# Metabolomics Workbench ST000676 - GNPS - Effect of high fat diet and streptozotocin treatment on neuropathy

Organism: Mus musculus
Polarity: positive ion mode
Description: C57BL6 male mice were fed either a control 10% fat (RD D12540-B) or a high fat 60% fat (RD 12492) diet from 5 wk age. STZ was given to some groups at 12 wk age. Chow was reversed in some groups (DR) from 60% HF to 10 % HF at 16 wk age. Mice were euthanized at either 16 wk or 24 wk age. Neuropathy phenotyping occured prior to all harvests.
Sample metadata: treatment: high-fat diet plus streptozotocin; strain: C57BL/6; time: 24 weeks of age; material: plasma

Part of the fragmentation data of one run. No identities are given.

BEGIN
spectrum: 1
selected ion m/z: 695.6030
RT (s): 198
59.0618 : 3; 329.2404 : 3; 350.3009 : 8; 351.3091 : 100
579.5399 : 2; 580.5408 : 46; 635.5064 : 6; 636.1911 : 2
675.5201 : 2; 695.5961 : 39
END

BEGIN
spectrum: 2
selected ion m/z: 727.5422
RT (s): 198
309.2129 : 9; 323.2241 : 5; 383.2529 : 6; 443.2661 : 21
544.4013 : 2; 607.4962 : 6; 667.5191 : 100; 668.4022 : 4
668.5197 : 2; 727.5419 : 13
END

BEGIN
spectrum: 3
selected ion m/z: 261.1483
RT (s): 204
98.9773 : 100; 99.9795 : 5; 139.9968 : 19; 158.9951 : 49
159.0309 : 13; 159.9969 : 60; 200.0257 : 22
END

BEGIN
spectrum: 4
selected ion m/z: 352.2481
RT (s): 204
57.0717 : 2; 59.0609 : 3; 74.0979 : 100; 88.1158 : 3
149.0280 : 3; 233.1915 : 7; 279.0957 : 8; 335.2670 : 6
352.2461 : 61
END

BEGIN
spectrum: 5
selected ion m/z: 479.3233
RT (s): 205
59.0625 : 9; 88.0774 : 3; 88.1125 : 100; 89.1160 : 24
415.3837 : 1; 443.3582 : 2; 443.3783 : 2; 444.3442 : 2
461.3903 : 5; 479.3253 : 33
END

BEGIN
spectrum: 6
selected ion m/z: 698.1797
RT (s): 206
498.1523 : 1; 521.1406 : 10; 579.1432 : 2; 594.1713 : 16
637.3029 : 1; 638.1602 : 100; 638.3143 : 11; 656.1708 : 12
681.2665 : 2; 698.1833 : 59
END

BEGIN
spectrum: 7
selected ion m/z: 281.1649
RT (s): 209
121.0298 : 4; 122.0318 : 4; 123.0347 : 4; 149.0222 : 55
150.0266 : 83; 151.0277 : 100; 205.0878 : 4; 206.0888 : 7
207.0930 : 18; 281.1645 : 29
END

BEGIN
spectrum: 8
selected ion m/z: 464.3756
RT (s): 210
74.0973 : 53; 177.1062 : 5; 178.0947 : 2; 400.3562 : 3
405.2567 : 2; 417.3298 : 2; 428.3574 : 6; 446.3755 : 18
447.1109 : 6; 464.3778 : 100
END

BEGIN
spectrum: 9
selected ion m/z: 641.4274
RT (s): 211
111.0876 : 4; 111.0966 : 2; 203.1455 : 2; 219.1760 : 94
280.1557 : 3; 301.1491 : 10; 363.2891 : 4; 478.3403 : 3
537.1828 : 2; 641.4316 : 100
END

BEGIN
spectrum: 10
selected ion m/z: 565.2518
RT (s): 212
215.1439 : 4; 223.0522 : 9; 279.1129 : 9; 453.1173 : 4
453.1376 : 3; 505.2632 : 2; 509.1910 : 32; 521.1978 : 4
529.8745 : 2; 565.2473 : 100
END

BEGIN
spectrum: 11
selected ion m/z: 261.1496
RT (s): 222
98.9752 : 100; 99.9776 : 52; 124.1159 : 27; 140.0004 : 29
158.9933 : 65; 160.0036 : 77; 160.0272 : 23; 202.1315 : 78
220.0488 : 27; 243.2160 : 38
END

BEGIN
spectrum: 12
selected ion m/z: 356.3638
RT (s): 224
59.0620 : 100; 88.1104 : 7; 149.0206 : 7; 150.0219 : 8
249.1823 : 16; 338.2623 : 17; 338.2788 : 14; 339.3047 : 27
339.3348 : 21; 356.3655 : 69
END

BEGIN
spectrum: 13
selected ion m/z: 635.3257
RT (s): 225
163.1086 : 2; 219.1728 : 3; 271.2045 : 2; 279.1147 : 1
361.0952 : 3; 467.1390 : 6; 523.2014 : 12; 579.2621 : 22
618.1876 : 3; 635.3240 : 100
END

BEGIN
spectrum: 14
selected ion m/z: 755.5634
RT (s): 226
126.0207 : 4; 319.2412 : 1; 337.2514 : 6; 355.2635 : 6
462.2659 : 28; 480.2782 : 100; 498.2880 : 54; 720.5217 : 2
738.5322 : 40; 755.5607 : 53
END

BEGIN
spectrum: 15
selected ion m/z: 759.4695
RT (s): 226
184.0745 : 7; 219.1747 : 26; 266.9795 : 13; 413.2645 : 5
468.2134 : 5; 483.2806 : 5; 484.2793 : 7; 524.2718 : 27
686.3892 : 5; 759.4749 : 100
END

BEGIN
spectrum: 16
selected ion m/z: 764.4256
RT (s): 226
486.3718 : 1; 579.5381 : 10; 581.4059 : 1; 616.1630 : 2
616.1907 : 1; 617.1798 : 12; 660.1224 : 1; 704.2911 : 1
705.4123 : 3; 764.4188 : 100
END

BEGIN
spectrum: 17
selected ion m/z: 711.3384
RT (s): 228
59.0625 : 5; 266.9804 : 11; 321.1364 : 2; 413.2581 : 4
414.2778 : 2; 583.0994 : 6; 609.1444 : 4; 651.1496 : 5
651.3878 : 3; 711.3395 : 100
END

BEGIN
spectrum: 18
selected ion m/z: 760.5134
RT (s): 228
148.0022 : 3; 184.0713 : 2; 395.2584 : 1; 484.2465 : 2
502.2626 : 14; 520.2708 : 13; 687.3848 : 1; 742.4970 : 2
743.5575 : 1; 760.5154 : 100
END

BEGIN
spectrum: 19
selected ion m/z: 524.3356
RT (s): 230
104.1057 : 6; 119.0847 : 2; 133.0635 : 20; 184.0720 : 36
207.1763 : 3; 341.3015 : 3; 357.2426 : 100; 506.3641 : 14
507.2986 : 3; 507.3111 : 3
END

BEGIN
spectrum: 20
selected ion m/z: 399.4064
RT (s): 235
59.0622 : 41; 256.9605 : 4; 296.3024 : 4; 317.1140 : 12
338.9770 : 8; 341.3507 : 14; 381.2945 : 7; 381.3137 : 7
381.3320 : 9; 399.4059 : 100
END

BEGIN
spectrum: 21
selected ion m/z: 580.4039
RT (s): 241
119.0846 : 19; 124.9988 : 2; 184.0720 : 100; 301.1416 : 83
302.1440 : 83; 413.2718 : 7; 425.2751 : 3; 443.2753 : 3
562.4250 : 11; 563.3736 : 59
END

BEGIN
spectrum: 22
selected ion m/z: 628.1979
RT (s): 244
223.0632 : 27; 266.9985 : 17; 281.0534 : 19; 297.0822 : 14
341.0156 : 19; 355.0730 : 86; 371.1019 : 100; 445.1147 : 20
611.2946 : 31; 628.2009 : 87
END

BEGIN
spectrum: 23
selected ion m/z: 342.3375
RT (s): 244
57.0724 : 1; 171.1405 : 1; 177.1605 : 1; 181.1585 : 2
213.1852 : 1; 241.2169 : 3; 301.1414 : 100; 307.3025 : 4
325.3125 : 24; 342.3346 : 11
END

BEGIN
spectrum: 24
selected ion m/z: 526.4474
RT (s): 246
88.1126 : 55; 104.1098 : 1; 184.0750 : 3; 229.1364 : 1
385.2752 : 1; 413.2669 : 4; 425.3165 : 1; 468.3953 : 1
491.4222 : 1; 526.4472 : 100
END

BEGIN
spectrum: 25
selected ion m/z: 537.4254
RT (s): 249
59.0622 : 15; 281.0531 : 1; 282.0499 : 2; 385.2939 : 3
403.3100 : 2; 448.3450 : 2; 479.3857 : 1; 504.1161 : 1
520.3710 : 3; 537.4281 : 100
END

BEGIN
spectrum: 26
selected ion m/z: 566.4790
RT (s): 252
88.1124 : 26; 147.1166 : 1; 149.1296 : 1; 243.2135 : 2
259.2469 : 1; 369.3522 : 53; 479.3731 : 5; 506.3033 : 1
507.2444 : 2; 566.4766 : 100
END

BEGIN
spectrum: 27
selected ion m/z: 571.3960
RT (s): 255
293.1570 : 1; 293.2204 : 2; 383.3365 : 3; 390.3395 : 1
413.2677 : 22; 467.2351 : 2; 509.2581 : 2; 527.1722 : 2
569.5729 : 1; 571.3991 : 100
END

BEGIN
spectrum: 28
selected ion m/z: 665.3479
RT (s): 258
119.0851 : 12; 133.0647 : 12; 235.1470 : 5; 237.1641 : 19
279.1240 : 8; 411.1808 : 8; 441.1929 : 5; 545.2627 : 7
607.4453 : 5; 665.3489 : 100
END

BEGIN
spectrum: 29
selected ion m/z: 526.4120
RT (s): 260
133.0646 : 8; 177.0881 : 47; 327.1817 : 14; 413.2661 : 21
491.3792 : 5; 509.1820 : 4; 509.3892 : 16; 509.4214 : 3
509.4412 : 4; 526.4064 : 100
END

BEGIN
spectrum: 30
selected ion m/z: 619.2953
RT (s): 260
117.0097 : 2; 361.1593 : 1; 463.1910 : 1; 533.2167 : 1
563.2234 : 2; 563.2468 : 2; 589.2879 : 13; 617.2629 : 1
617.3089 : 1; 619.2964 : 100
END

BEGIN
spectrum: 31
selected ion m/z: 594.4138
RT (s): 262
119.0846 : 31; 133.0632 : 2; 307.2260 : 2; 427.2823 : 4
443.3217 : 7; 457.2795 : 3; 457.2998 : 4; 487.0558 : 2
577.3899 : 100; 594.4169 : 77
END

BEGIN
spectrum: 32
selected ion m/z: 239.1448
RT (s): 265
105.0343 : 43; 110.0227 : 8; 127.0481 : 27; 155.0445 : 7
163.0738 : 100; 197.0901 : 26; 221.1546 : 9; 221.1665 : 23
222.1562 : 9; 239.1460 : 81
END

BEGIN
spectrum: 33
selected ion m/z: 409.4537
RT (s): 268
71.0865 : 1; 149.0230 : 29; 150.0263 : 14; 167.0333 : 4
168.0361 : 2; 262.1527 : 1; 279.1606 : 2; 280.1628 : 4
392.2885 : 33; 409.4530 : 100
END

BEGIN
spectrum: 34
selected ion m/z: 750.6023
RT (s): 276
184.0739 : 3; 360.3155 : 1; 360.3305 : 2; 413.2668 : 100
617.1697 : 1
END

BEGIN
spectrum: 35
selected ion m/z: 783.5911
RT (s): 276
184.0706 : 13; 337.2505 : 6; 393.2997 : 15; 462.2674 : 20
464.2863 : 97; 480.2784 : 100; 498.2942 : 54; 656.3156 : 7
748.5490 : 10; 766.5685 : 89
END

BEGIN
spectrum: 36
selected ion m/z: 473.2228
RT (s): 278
117.0092 : 3; 147.0199 : 16; 147.1169 : 4; 165.0304 : 8
210.9912 : 6; 229.0025 : 8; 305.0341 : 9; 361.0975 : 17
417.1598 : 100; 473.2228 : 42
END

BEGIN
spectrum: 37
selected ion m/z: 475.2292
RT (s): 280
147.0197 : 7; 148.0224 : 3; 149.0256 : 2; 165.0316 : 2
306.0341 : 2; 362.0995 : 4; 363.1024 : 7; 418.1648 : 28
419.1661 : 100; 475.2302 : 73
END

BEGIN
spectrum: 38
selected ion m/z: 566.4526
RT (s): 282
104.1072 : 4; 184.0755 : 2; 223.0491 : 2; 224.0548 : 2
279.1134 : 2; 336.1849 : 1; 454.1245 : 3; 509.1858 : 4
510.1867 : 17; 566.4577 : 100
END

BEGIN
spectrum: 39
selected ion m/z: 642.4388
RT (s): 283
505.3548 : 5; 511.1947 : 3; 512.1929 : 9; 513.1999 : 11
568.2605 : 5; 569.2603 : 12; 624.3212 : 4; 625.3243 : 100
625.4131 : 15; 642.4444 : 12
END

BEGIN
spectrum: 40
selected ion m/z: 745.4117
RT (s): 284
125.1071 : 33; 184.0739 : 13; 219.1766 : 3; 622.3029 : 2
622.3394 : 2; 639.3394 : 2; 643.2922 : 31; 644.2983 : 100
685.2695 : 3; 745.4075 : 68
END

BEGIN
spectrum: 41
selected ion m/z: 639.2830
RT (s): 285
335.1776 : 11; 336.1815 : 12; 453.1238 : 9; 454.1271 : 12
509.1852 : 20; 510.1886 : 27; 565.2493 : 15; 566.2512 : 40
621.3124 : 13; 622.3138 : 100
END

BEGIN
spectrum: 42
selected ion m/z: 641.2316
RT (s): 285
337.1830 : 2; 455.1288 : 3; 456.1339 : 3; 510.1917 : 3
511.1934 : 10; 512.1964 : 16; 567.2527 : 7; 568.2595 : 17
623.3176 : 8; 624.3207 : 100
END

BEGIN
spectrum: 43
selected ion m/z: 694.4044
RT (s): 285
74.0979 : 10; 565.2466 : 1; 579.5342 : 28; 621.3137 : 5
692.1891 : 1; 694.4009 : 100
END

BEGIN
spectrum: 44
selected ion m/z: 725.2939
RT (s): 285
102.1275 : 1; 103.1312 : 1; 622.3071 : 2; 623.3189 : 4
624.3181 : 9; 643.2932 : 100; 684.2386 : 5; 725.2972 : 49
END

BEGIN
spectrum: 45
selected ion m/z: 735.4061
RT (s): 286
114.0906 : 6; 115.0851 : 13; 184.0698 : 3; 509.1927 : 4
566.2582 : 4; 621.3113 : 30; 622.3130 : 100; 643.2796 : 3
675.2008 : 5; 735.4002 : 93
END

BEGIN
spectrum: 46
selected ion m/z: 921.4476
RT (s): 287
301.1413 : 18; 643.2944 : 100; 921.4466 : 70
END

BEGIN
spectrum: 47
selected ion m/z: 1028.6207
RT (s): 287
335.1772 : 1; 391.2859 : 2; 509.1866 : 4; 565.2493 : 8
621.3124 : 100; 638.3393 : 39; 1028.6140 : 15
END

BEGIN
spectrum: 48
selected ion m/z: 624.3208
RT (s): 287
280.1181 : 2; 337.1847 : 2; 455.1313 : 5; 456.1306 : 4
510.1901 : 3; 511.1946 : 12; 512.1966 : 20; 567.2574 : 5
568.2580 : 17; 624.3221 : 100
END

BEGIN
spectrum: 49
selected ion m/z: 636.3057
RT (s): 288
265.0889 : 9; 337.1497 : 13; 509.1807 : 25; 565.2572 : 16
601.4589 : 14; 619.2913 : 94; 619.3220 : 20; 619.4766 : 14
621.3074 : 100; 621.3356 : 24
END

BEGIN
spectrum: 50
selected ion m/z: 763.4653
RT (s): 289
142.1341 : 3; 143.1178 : 16; 143.1537 : 100; 616.1831 : 11
621.3069 : 4; 643.2955 : 4; 703.3019 : 34; 721.3167 : 3
722.2679 : 4; 763.4549 : 71
END

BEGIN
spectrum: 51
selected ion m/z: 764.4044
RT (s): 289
143.1534 : 15; 144.1099 : 4; 144.1569 : 4; 306.2798 : 5
509.1865 : 10; 565.2506 : 9; 579.5333 : 5; 621.3086 : 100
663.3210 : 19; 704.3090 : 7
END

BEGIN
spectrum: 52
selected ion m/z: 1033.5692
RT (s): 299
413.2664 : 53; 643.2936 : 47; 643.4420 : 1; 1033.5739 : 100
END

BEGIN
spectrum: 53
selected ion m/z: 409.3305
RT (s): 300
71.0861 : 5; 149.0223 : 86; 150.0260 : 42; 165.0884 : 4
167.0339 : 13; 168.0367 : 5; 279.1573 : 5; 280.1626 : 10
392.2893 : 100; 409.3309 : 36
END

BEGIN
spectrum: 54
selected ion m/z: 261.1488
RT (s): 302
98.9760 : 82; 99.9795 : 23; 139.9946 : 19; 141.0065 : 49
158.0031 : 21; 158.9911 : 36; 160.0021 : 100; 184.1414 : 17
226.1745 : 25; 261.1511 : 40
END

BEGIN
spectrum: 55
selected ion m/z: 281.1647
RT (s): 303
121.0272 : 5; 122.0334 : 4; 123.0326 : 2; 149.0222 : 64
150.0262 : 79; 151.0274 : 100; 205.0879 : 4; 206.0872 : 9
207.0899 : 21; 281.1663 : 28
END

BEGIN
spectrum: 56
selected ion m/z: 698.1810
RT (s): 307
514.4655 : 3; 515.4659 : 14; 521.1339 : 7; 594.1697 : 13
638.1551 : 100; 638.4525 : 8; 639.4580 : 22; 656.1660 : 9
657.3096 : 4; 698.1855 : 49
END

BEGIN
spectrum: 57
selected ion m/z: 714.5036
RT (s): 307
184.0725 : 16; 324.3297 : 2; 369.3450 : 3; 632.4848 : 3
654.1427 : 10; 672.1596 : 3; 679.4582 : 3; 696.5468 : 12
697.4459 : 3; 714.5065 : 100
END

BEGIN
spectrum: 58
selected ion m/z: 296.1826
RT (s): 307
121.0280 : 3; 149.0227 : 100; 205.0852 : 16; 279.1591 : 17
END

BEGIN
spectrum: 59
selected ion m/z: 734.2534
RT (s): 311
302.1414 : 3; 455.3228 : 5; 456.3161 : 12; 616.1132 : 2
616.1788 : 100; 638.1361 : 2; 638.1722 : 3; 674.2180 : 12
674.2440 : 14; 734.2541 : 9
END

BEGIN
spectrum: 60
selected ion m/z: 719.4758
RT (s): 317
184.0733 : 32; 219.1733 : 14; 441.2941 : 4; 496.2798 : 2
558.1712 : 1; 616.1830 : 12; 617.1770 : 100; 618.1770 : 3
702.4522 : 17; 719.4832 : 27
END

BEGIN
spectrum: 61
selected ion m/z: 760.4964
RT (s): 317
184.0729 : 21; 185.0759 : 2; 308.2945 : 2; 309.2987 : 2
619.4666 : 1; 701.5641 : 8; 702.5661 : 100; 743.5427 : 2
END

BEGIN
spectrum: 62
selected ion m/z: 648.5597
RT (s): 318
319.2476 : 5; 337.2451 : 6; 337.2647 : 10; 355.2617 : 69
370.3031 : 5; 373.2758 : 85; 391.2819 : 100; 509.3292 : 7
631.5273 : 17; 648.5671 : 31
END

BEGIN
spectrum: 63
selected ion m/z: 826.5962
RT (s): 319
184.0729 : 12; 643.4540 : 1; 643.4786 : 1; 643.5902 : 2
767.4889 : 2; 767.5676 : 2; 767.5983 : 1; 806.5499 : 1
808.5877 : 54; 826.5934 : 100
END

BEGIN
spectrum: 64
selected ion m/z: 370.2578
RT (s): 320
118.9170 : 12; 162.9452 : 21; 222.0139 : 4; 262.2463 : 13
267.9952 : 4; 302.1305 : 4; 353.3393 : 21; 355.2602 : 3
361.2467 : 13; 370.2581 : 100
END

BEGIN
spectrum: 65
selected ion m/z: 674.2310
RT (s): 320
301.1390 : 1; 355.2645 : 2; 391.2782 : 2; 557.1575 : 3
557.1873 : 1; 559.1761 : 1; 614.1821 : 45; 616.1779 : 100
674.2312 : 26
END

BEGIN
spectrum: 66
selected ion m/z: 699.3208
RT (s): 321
499.1717 : 4; 522.1400 : 14; 579.5343 : 3; 595.1799 : 22
638.1795 : 5; 639.1584 : 100; 657.1584 : 7; 657.1892 : 3
682.3780 : 3; 682.4009 : 3
END

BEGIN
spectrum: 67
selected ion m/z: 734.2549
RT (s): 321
594.1712 : 1; 616.1792 : 100; 617.1941 : 1; 638.1679 : 2
674.2297 : 20; 734.2446 : 14
END

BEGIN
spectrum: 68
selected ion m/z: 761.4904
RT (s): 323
184.0721 : 10; 219.1751 : 62; 520.2084 : 6; 550.4933 : 6
614.1750 : 5; 632.3318 : 27; 688.3970 : 27; 703.5563 : 8
744.4564 : 9; 761.4933 : 100
END

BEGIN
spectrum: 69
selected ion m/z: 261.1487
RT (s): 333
98.9757 : 100; 99.9763 : 27; 158.9997 : 97; 159.0380 : 20
160.0020 : 40; 200.9656 : 15; 201.0296 : 45; 201.0396 : 15
244.1284 : 42; 246.1371 : 17
END

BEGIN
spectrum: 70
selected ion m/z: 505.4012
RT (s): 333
59.0622 : 29; 167.0699 : 8; 209.0880 : 5; 427.3622 : 5
445.3704 : 15; 447.3842 : 7; 470.3496 : 4; 487.3824 : 6
487.4536 : 5; 505.3996 : 100
END

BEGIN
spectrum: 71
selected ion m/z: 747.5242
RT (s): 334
184.0726 : 15; 301.0760 : 1; 301.1416 : 100; 469.3641 : 59
575.5102 : 8; 689.5625 : 81; 729.5915 : 1; 743.5591 : 1
747.5187 : 73
END

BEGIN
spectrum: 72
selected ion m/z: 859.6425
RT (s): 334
301.1425 : 1; 413.2675 : 100; 469.3678 : 17; 718.4611 : 1
777.5311 : 4; 801.6617 : 1; 859.6339 : 78
END

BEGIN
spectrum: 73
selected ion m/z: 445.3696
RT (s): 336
139.1121 : 6; 185.1154 : 23; 186.1178 : 20; 289.2979 : 6
307.2968 : 6; 316.2547 : 7; 427.3464 : 6; 427.3602 : 6
428.3835 : 60; 445.3729 : 100
END

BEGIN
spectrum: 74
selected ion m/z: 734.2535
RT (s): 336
184.0711 : 3; 557.1672 : 2; 616.1782 : 100; 638.1509 : 2
674.2289 : 26; 734.2504 : 11
END

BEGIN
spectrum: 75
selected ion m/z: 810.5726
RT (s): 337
184.0718 : 4; 310.3073 : 3; 311.3180 : 3; 313.2746 : 2
625.5232 : 14; 627.5029 : 5; 751.4841 : 4; 752.5215 : 10
793.5643 : 5; 810.5780 : 100
END

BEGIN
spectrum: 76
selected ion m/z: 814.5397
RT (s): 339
184.0727 : 8; 625.5223 : 13; 631.4774 : 6; 755.4659 : 7
756.5585 : 50; 797.5499 : 3; 802.5407 : 11; 802.5959 : 3
805.5763 : 4; 814.5339 : 100
END

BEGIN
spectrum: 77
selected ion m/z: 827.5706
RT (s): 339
184.0727 : 9; 622.4924 : 8; 643.4674 : 10; 644.4767 : 75
767.4672 : 8; 768.4709 : 100; 769.5658 : 6; 809.5902 : 31
824.8979 : 4
END

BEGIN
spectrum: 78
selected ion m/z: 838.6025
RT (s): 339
184.0726 : 12; 780.5588 : 100; 838.6069 : 46
END

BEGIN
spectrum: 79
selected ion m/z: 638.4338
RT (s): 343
88.1128 : 10; 223.0477 : 3; 271.2083 : 2; 279.1146 : 3
335.1749 : 3; 453.1219 : 5; 509.1864 : 20; 565.2489 : 15
621.3126 : 100; 638.4349 : 45
END

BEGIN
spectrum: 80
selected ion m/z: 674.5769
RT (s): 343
253.1944 : 9; 271.2043 : 8; 335.2406 : 13; 353.2482 : 65
371.2596 : 75; 389.2699 : 100; 614.1851 : 37; 616.1551 : 9
616.1871 : 11; 674.5723 : 54
END

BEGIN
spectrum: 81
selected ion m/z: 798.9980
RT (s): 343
149.0266 : 26; 184.0732 : 72; 391.2669 : 15; 391.2869 : 100
457.2282 : 16; 476.3235 : 13; 739.4885 : 10; 757.5540 : 5
779.5314 : 16; 781.5463 : 5
END

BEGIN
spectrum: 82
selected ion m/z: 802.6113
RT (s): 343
203.1427 : 6; 204.1465 : 2; 219.1739 : 100; 220.1767 : 70
619.4705 : 10; 673.4066 : 3; 729.4719 : 14; 743.4656 : 11
785.5317 : 53; 800.0001 : 5
END

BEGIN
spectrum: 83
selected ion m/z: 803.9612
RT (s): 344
184.0730 : 23; 203.1429 : 3; 219.1743 : 100; 220.1776 : 86
221.1805 : 26; 620.4731 : 5; 730.4669 : 5; 744.4621 : 5
786.5342 : 35; 787.5366 : 3
END

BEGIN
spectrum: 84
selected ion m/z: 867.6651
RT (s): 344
184.0737 : 8; 589.5317 : 3; 590.5263 : 18; 669.4885 : 1
780.5569 : 100; 808.5825 : 1; 809.5793 : 4; 850.5486 : 3
852.5828 : 2
END

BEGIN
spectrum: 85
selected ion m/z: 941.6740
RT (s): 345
184.0731 : 4; 756.5651 : 3; 757.5327 : 2; 779.5181 : 2
830.5576 : 1; 830.5883 : 1; 854.5677 : 100; 882.4822 : 3
882.5068 : 1; 941.6847 : 11
END

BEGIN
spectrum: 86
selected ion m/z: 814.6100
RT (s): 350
184.0730 : 11; 631.4736 : 2; 755.4667 : 3; 756.5576 : 100
780.5566 : 2; 781.5631 : 2; 814.6027 : 32
END

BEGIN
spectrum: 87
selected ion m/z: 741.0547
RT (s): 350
184.0736 : 35; 542.4962 : 11; 595.4554 : 4; 595.4852 : 7
666.4919 : 25; 682.4702 : 8; 703.5750 : 59; 719.4666 : 18
725.5608 : 100; 741.0549 : 26
END

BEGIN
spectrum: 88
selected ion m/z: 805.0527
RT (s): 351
184.0729 : 100; 621.4833 : 18; 622.4886 : 12; 703.5745 : 15
745.4819 : 18; 780.5598 : 29; 781.5567 : 23; 802.5397 : 34
803.5418 : 29; 805.0566 : 20
END

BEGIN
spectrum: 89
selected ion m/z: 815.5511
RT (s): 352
184.0723 : 25; 185.0768 : 2; 756.5582 : 8; 757.5600 : 100
783.5790 : 2; 801.5385 : 2; 802.5402 : 6; 806.5726 : 76
807.5750 : 66; 808.5708 : 2
END

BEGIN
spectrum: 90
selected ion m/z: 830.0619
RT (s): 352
124.9985 : 2; 184.0730 : 100; 645.4862 : 2; 646.4920 : 11
647.4940 : 5; 770.4842 : 10; 771.4890 : 5; 807.5839 : 2
827.9255 : 4; 828.5552 : 3
END

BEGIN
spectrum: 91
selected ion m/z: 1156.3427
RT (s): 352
184.0724 : 14; 703.5800 : 72; 704.5785 : 39; 725.5553 : 95
726.5589 : 32; 802.5449 : 13; 804.5631 : 13; 806.5844 : 14
828.5616 : 31; 1156.3490 : 100
END

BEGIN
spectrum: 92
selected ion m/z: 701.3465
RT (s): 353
184.0721 : 100; 269.2717 : 5; 478.3069 : 11; 547.4000 : 4
550.4307 : 16; 684.4706 : 9; 684.4927 : 9
END

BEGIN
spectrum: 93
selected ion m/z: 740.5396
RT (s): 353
184.0726 : 8; 185.0759 : 1; 311.2552 : 1; 542.4850 : 2
551.4991 : 19; 599.4944 : 16; 666.4633 : 2; 723.5214 : 2
725.5667 : 2; 740.5453 : 100
END

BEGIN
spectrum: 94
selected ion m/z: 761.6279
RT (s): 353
184.0730 : 20; 703.5781 : 100; 761.6218 : 25
END

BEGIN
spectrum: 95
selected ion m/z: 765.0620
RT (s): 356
184.0726 : 14; 621.4996 : 4; 666.4841 : 11; 706.5366 : 24
725.5604 : 48; 744.5587 : 5; 745.4871 : 6; 756.5543 : 100
757.5535 : 4; 765.0508 : 15
END

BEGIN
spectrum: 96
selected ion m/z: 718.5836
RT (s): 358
184.0730 : 7; 264.2688 : 3; 282.2811 : 4; 300.2916 : 3
520.5109 : 7; 538.5211 : 49; 556.5337 : 100; 616.1754 : 2
700.5646 : 7; 718.5806 : 90
END

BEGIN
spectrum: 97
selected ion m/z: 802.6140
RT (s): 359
184.0726 : 14; 219.1745 : 19; 220.1782 : 8; 619.4726 : 5
743.4622 : 5; 744.5586 : 100; 757.5681 : 1; 782.5646 : 1
785.5336 : 5
END

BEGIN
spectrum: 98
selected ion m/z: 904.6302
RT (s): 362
269.2274 : 2; 341.3063 : 10; 583.3241 : 2; 625.5387 : 2
627.5368 : 100; 887.5698 : 21
END

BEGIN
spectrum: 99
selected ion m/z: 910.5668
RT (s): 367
623.5050 : 1; 645.4894 : 7; 645.5112 : 1; 769.4814 : 17
808.5790 : 3; 809.5817 : 7; 828.5507 : 100
END

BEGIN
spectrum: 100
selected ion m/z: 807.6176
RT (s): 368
86.0967 : 5; 124.9992 : 12; 184.0720 : 100; 184.8564 : 8
184.9649 : 5; 185.0742 : 39; 496.3401 : 5; 497.3440 : 5
624.5078 : 3; 805.0013 : 31
END

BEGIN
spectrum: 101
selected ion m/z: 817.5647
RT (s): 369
184.0732 : 21; 645.4871 : 16; 646.4949 : 2; 769.4793 : 19
770.4868 : 2; 806.5729 : 100; 807.5760 : 15; 808.5798 : 4
809.5839 : 4; 810.5865 : 2
END

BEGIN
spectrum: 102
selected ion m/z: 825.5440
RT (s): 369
184.0735 : 1; 478.3303 : 11; 550.3297 : 10; 623.5039 : 4
661.4241 : 1; 697.4257 : 4; 697.9268 : 1; 785.4551 : 1
806.5620 : 3; 825.5448 : 100
END

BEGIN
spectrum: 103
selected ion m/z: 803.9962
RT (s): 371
184.0730 : 50; 185.0767 : 5; 599.5097 : 2; 621.4874 : 22
745.4816 : 25; 758.5762 : 4; 782.5706 : 83; 783.5746 : 100
784.5754 : 37; 785.5861 : 1
END

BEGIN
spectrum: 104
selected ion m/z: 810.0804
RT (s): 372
124.9992 : 4; 184.0727 : 100; 185.0758 : 28; 186.0771 : 16
187.0804 : 2; 807.0034 : 2
END

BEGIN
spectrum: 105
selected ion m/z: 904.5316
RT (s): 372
341.3051 : 5; 627.5362 : 100; 806.5600 : 1; 806.5936 : 1
844.5246 : 1; 887.5710 : 14
END

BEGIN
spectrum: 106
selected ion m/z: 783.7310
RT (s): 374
86.0975 : 4; 124.9998 : 10; 184.0725 : 100; 184.8570 : 4
184.9609 : 6; 185.0750 : 37; 496.3412 : 4; 497.3452 : 5
527.3347 : 2; 781.0797 : 21
END

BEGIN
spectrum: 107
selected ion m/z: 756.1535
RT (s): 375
184.0724 : 100
END

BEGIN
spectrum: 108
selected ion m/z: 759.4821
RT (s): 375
86.0961 : 5; 124.9985 : 11; 184.0714 : 100; 184.8558 : 6
184.9594 : 4; 185.0737 : 38; 496.3402 : 3; 497.3426 : 5
576.5099 : 3; 757.1547 : 21
END

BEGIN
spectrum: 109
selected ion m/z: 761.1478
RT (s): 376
86.0965 : 2; 124.9985 : 4; 184.0723 : 100; 185.0755 : 37
186.0768 : 21; 187.0792 : 2; 758.1596 : 3; 759.1547 : 2
END

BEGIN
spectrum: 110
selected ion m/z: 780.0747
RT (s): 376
146.9796 : 2; 184.0724 : 43; 185.0748 : 6; 575.5069 : 6
597.4874 : 21; 721.4795 : 27; 758.5708 : 64; 759.5760 : 100
760.5775 : 48; 761.5920 : 1
END

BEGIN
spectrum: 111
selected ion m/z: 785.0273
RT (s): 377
86.0961 : 2; 124.9994 : 4; 184.0724 : 100; 185.0753 : 26
186.0768 : 12; 782.0752 : 2
END

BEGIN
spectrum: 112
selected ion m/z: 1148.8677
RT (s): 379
184.0737 : 8; 597.4875 : 4; 598.4871 : 2; 721.4823 : 8
722.4952 : 3; 758.5735 : 83; 759.5753 : 38; 780.5525 : 100
781.5516 : 60; 782.5630 : 6
END

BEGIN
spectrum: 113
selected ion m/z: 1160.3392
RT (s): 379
184.0709 : 6; 721.4752 : 11; 758.5719 : 41; 759.5768 : 7
780.5557 : 100; 781.5546 : 30; 782.5701 : 34; 783.5944 : 5
804.5580 : 45; 1160.3405 : 68
END

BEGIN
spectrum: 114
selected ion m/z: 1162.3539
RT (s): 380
184.0730 : 9; 758.5719 : 100; 759.5756 : 17; 780.5507 : 15
781.5568 : 15; 782.5709 : 12; 784.5887 : 11; 806.5696 : 8
808.5873 : 45; 1162.3497 : 11
END

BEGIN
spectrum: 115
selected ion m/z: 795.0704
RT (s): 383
184.0727 : 38; 758.5708 : 22; 780.5590 : 26; 781.5576 : 23
782.5679 : 19; 783.5857 : 22; 784.5833 : 100; 785.5876 : 93
786.5934 : 79; 787.5961 : 43
END

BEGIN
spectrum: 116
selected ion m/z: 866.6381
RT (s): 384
184.0724 : 10; 808.5897 : 100; 866.6370 : 33
END

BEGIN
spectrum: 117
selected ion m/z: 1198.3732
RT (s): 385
623.5025 : 5; 747.4968 : 9; 780.5527 : 7; 784.5871 : 20
804.5584 : 4; 806.5655 : 100; 807.5740 : 15; 808.5888 : 10
830.5688 : 10; 1198.3562 : 83
END

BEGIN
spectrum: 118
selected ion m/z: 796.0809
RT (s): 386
184.0731 : 100; 623.4995 : 7; 624.5082 : 7; 747.4972 : 12
748.5022 : 9; 784.5877 : 89; 785.5898 : 73; 790.5757 : 3
794.0435 : 2; 796.0778 : 18
END
